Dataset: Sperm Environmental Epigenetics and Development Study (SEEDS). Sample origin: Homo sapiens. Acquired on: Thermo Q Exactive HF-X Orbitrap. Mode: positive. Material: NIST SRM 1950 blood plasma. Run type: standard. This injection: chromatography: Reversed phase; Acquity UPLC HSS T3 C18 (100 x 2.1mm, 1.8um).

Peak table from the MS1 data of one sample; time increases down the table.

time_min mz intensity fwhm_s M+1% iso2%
0.06 102.9704 2.1e7 5 - -
0.06 120.9810 1.4e7 9 - -
0.21 136.9533 2.1e7 18 - -
0.21 118.1227 1.7e7 11 - -
0.26 84.9598 1.2e7 9 - -
0.29 102.9704 2.2e7 21 - -
0.29 120.9810 1.6e7 11 - -
0.29 150.9690 1.5e7 20 - -
0.29 132.9584 1.2e7 9 - -
0.44 102.9703 2.2e7 11 - -
0.44 120.9810 2.1e7 4 - -
0.44 136.9533 2.0e7 17 - -
0.44 150.9690 1.5e7 10 - -
0.44 84.9598 1.5e7 14 - -
0.44 132.9584 1.4e7 6 - -
0.44 104.1071 1.1e7 10 5 -
0.49 134.9965 1.7e7 6 - -
0.51 120.9810 6.9e7 4 - -
0.51 84.9598 5.3e7 4 - -
0.51 119.0191 2.6e7 5 14 16
0.53 102.9703 1.5e7 4 6 -
0.55 226.9514 6.4e8 4 - -
0.55 90.9767 3.1e8 5 - -
0.57 294.9388 1.1e8 4 - -
0.63 258.1100 6.1e8 3 9 -
0.63 280.0920 8.4e7 3 9 -
0.63 84.0445 1.9e7 3 - -
0.63 145.0496 1.8e7 6 15 -
0.63 132.0656 1.5e7 3 - -
0.65 203.0526 1.5e8 6 7 1
0.70 146.1176 1.2e8 4 - -
0.70 104.0707 2.9e7 5 - -
0.70 155.0105 2.4e7 5 - -
0.70 118.1226 1.3e7 5 - -
0.71 115.0368 4.2e7 5 - -
0.71 93.0547 2.2e7 8 - -
0.71 75.0441 1.6e7 5 - -
0.71 132.1020 1.3e7 5 6 -
0.74 138.0528 1.6e7 4 - -
0.76 187.0579 8.8e7 6 - -
0.76 293.0980 6.4e7 4 - -
0.76 129.0548 1.8e7 6 - -
0.76 346.0095 1.6e7 4 10 -
0.76 99.0442 1.3e7 6 5 -
0.78 119.0163 4.3e7 6 - -
0.78 150.9690 1.1e7 6 - -
0.81 132.9584 1.1e7 7 - -
0.86 160.1334 2.6e7 6 8 -
0.88 150.9690 1.6e7 13 2 -
0.88 120.9810 1.1e7 10 - -
0.93 118.0863 1.2e9 4 2 -
0.93 140.0683 3.0e7 6 5 -
0.98 186.1127 2.4e7 6 - -
0.98 132.9584 1.4e7 10 2 4
1.00 118.1227 1.9e7 22 - -
1.00 102.9704 1.6e7 18 1 -
1.00 148.0970 1.5e7 4 - -
1.00 163.9768 1.5e7 18 3 -
1.05 134.1177 1.3e7 11 6 -
1.05 84.0809 1.1e7 8 - -
1.08 155.0284 7.5e7 7 - -
1.08 135.0029 1.4e7 6 - -
1.10 133.0319 7.3e7 6 - -
1.10 190.9639 3.7e7 6 4 5
1.10 174.9916 2.5e7 7 4 -
1.10 233.9822 1.9e7 6 - -
1.10 113.0210 1.8e7 6 - -
1.10 234.9900 1.5e7 6 - -
1.17 148.0428 2.2e7 6 - -
1.17 168.1024 1.2e7 4 - -
1.19 169.0357 1.1e9 4 6 1
1.19 223.0638 2.2e7 60 - -
1.19 191.0177 2.1e7 4 - -
1.19 185.0307 1.8e7 6 - -
1.22 215.0163 2.8e7 6 6 -
1.22 132.9584 1.3e7 10 - -
1.24 150.9690 1.5e7 27 - -
1.29 136.9534 1.3e7 12 - -
1.34 102.9704 1.8e7 8 - -
1.37 118.1228 1.5e7 17 - -
1.37 132.9584 1.3e7 18 - -
1.42 130.0501 7.5e7 6 6 -
1.42 129.0524 2.2e7 6 - -
1.57 163.9768 1.3e7 52 - -
1.57 73.0649 1.2e7 24 - -
1.57 84.9598 1.2e7 24 - -
1.59 102.9704 2.0e7 21 - -
1.59 118.1227 1.5e7 26 - -
1.62 165.0547 9.4e7 6 10 -
1.62 183.0846 5.2e7 4 4 -
1.62 204.0632 2.1e7 6 - -
1.62 91.0543 1.7e7 6 - -
1.69 120.9810 1.4e7 13 - -
1.72 102.9704 2.0e7 20 - -
1.72 113.0346 1.4e7 5 - -
1.77 132.9584 1.3e7 12 - -
1.77 104.1071 1.2e7 14 - -
1.79 223.0638 2.0e7 30 - -
1.82 132.1020 8.9e8 4 7 -
1.82 154.0841 2.0e7 6 - -
